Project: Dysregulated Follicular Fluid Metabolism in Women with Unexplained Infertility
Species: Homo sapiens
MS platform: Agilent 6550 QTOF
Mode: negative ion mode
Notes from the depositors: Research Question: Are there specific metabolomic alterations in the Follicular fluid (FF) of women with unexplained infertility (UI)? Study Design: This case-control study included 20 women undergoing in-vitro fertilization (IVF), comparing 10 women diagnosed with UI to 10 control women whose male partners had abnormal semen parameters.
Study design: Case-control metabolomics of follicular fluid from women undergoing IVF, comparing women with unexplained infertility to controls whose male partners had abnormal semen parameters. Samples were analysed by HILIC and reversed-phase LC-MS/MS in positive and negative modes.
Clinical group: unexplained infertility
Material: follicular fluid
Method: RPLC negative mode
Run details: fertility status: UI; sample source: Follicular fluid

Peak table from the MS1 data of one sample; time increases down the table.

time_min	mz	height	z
14.42	630.9978	2.6e3	-
14.44	460.9932	3.5e3	-
14.48	565.0028	2.7e3	-
14.48	222.9956	2.5e3	-
14.52	560.9979	3.1e3	-
14.52	574.9979	3.0e3	-
14.56	196.9814	3.1e3	-
14.59	482.9958	3.5e3	-
14.62	520.9958	3.0e3	-
14.69	448.9907	3.5e3	-
14.73	516.9958	3.0e3	-
14.74	250.9918	3.2e3	-
14.78	573.4854	3.9e3	-
14.78	410.9903	3.8e3	-
14.79	262.9891	3.5e3	-
14.79	576.9994	3.0e3	-
14.81	258.9894	3.4e3	-
14.81	208.9863	2.7e3	-
14.83	430.9890	4.2e3	-
14.83	388.9923	3.7e3	-
14.83	402.9915	3.5e3	-
14.83	166.9900	2.6e3	-
14.87	689.0044	2.6e3	-
14.89	544.9963	3.4e3	-
14.93	274.9901	3.1e3	-
14.95	572.4906	4.2e3	-
15.00	196.9849	3.4e3	-
15.06	270.9839	3.4e3	-
15.06	476.9950	3.4e3	-
15.11	512.9958	3.5e3	-
15.13	384.9907	3.6e3	-
15.15	240.9872	3.8e3	-
15.16	300.9905	4.2e3	-
15.18	590.9983	3.0e3	-
15.30	733.0058	2.6e3	-
15.32	196.9857	3.6e3	-
15.32	669.0027	2.8e3	-
15.34	580.9946	3.2e3	-
15.35	198.9913	2.6e3	-
15.37	562.9975	3.1e3	-
15.37	638.9997	2.7e3	-
15.39	643.0011	2.8e3	-
15.40	154.8931	4.3e3	-
15.40	598.9982	3.0e3	-
15.52	624.9993	2.8e3	-
15.52	256.9880	2.8e3	-
15.54	534.9956	2.9e3	-
15.54	723.0044	2.5e3	-
15.65	152.8720	3.1e3	-
15.65	644.9988	2.7e3	-
15.69	532.9978	3.4e3	-
15.71	432.9940	3.7e3	-
15.71	751.0056	2.6e3	-
15.72	444.9938	3.5e3	-
15.72	262.7782	3.4e3	-
15.72	258.9891	3.1e3	-
15.74	440.9917	4.1e3	-
15.74	619.0004	3.4e3	-
15.74	274.9926	2.8e3	-
15.76	196.9825	3.2e3	-
15.77	208.9848	2.8e3	-
15.79	713.0045	2.6e3	-
15.84	272.9921	3.6e3	-
15.84	442.9924	3.5e3	-
15.84	683.0033	2.8e3	-
15.88	721.0049	2.5e3	-
15.90	612.9999	2.9e3	-
15.90	687.0029	2.5e3	-
15.91	318.9880	3.9e3	-
15.95	474.9930	3.8e3	-
15.96	653.0014	2.7e3	-
15.98	486.9957	3.9e3	-
15.98	268.7949	3.1e3	-
15.98	538.9959	3.0e3	-
15.98	677.0027	2.7e3	-
16.03	402.9915	3.4e3	-
16.03	288.9937	3.0e3	-
16.03	558.9986	3.0e3	-
16.06	462.9952	3.6e3	-
16.08	635.0009	2.8e3	-
16.10	470.9941	3.5e3	-
16.11	310.9899	3.4e3	-
16.13	466.9925	3.6e3	-
16.13	182.9856	3.2e3	-
16.13	657.0008	2.9e3	-
16.13	599.0016	2.8e3	-
16.13	649.0014	2.8e3	-
16.15	571.4880	1.0e4	-
16.15	599.5188	9.1e3	1
16.15	630.9980	2.8e3	-
16.15	725.0046	2.6e3	-
16.16	685.0044	2.5e3	-
16.16	694.9990	2.5e3	-
16.20	406.9910	4.1e3	-
16.20	552.9979	3.2e3	-
16.20	661.0017	3.0e3	-
16.20	747.0068	2.5e3	-
16.26	394.9916	3.8e3	-
16.29	606.9991	3.1e3	-
16.31	366.9881	3.9e3	-
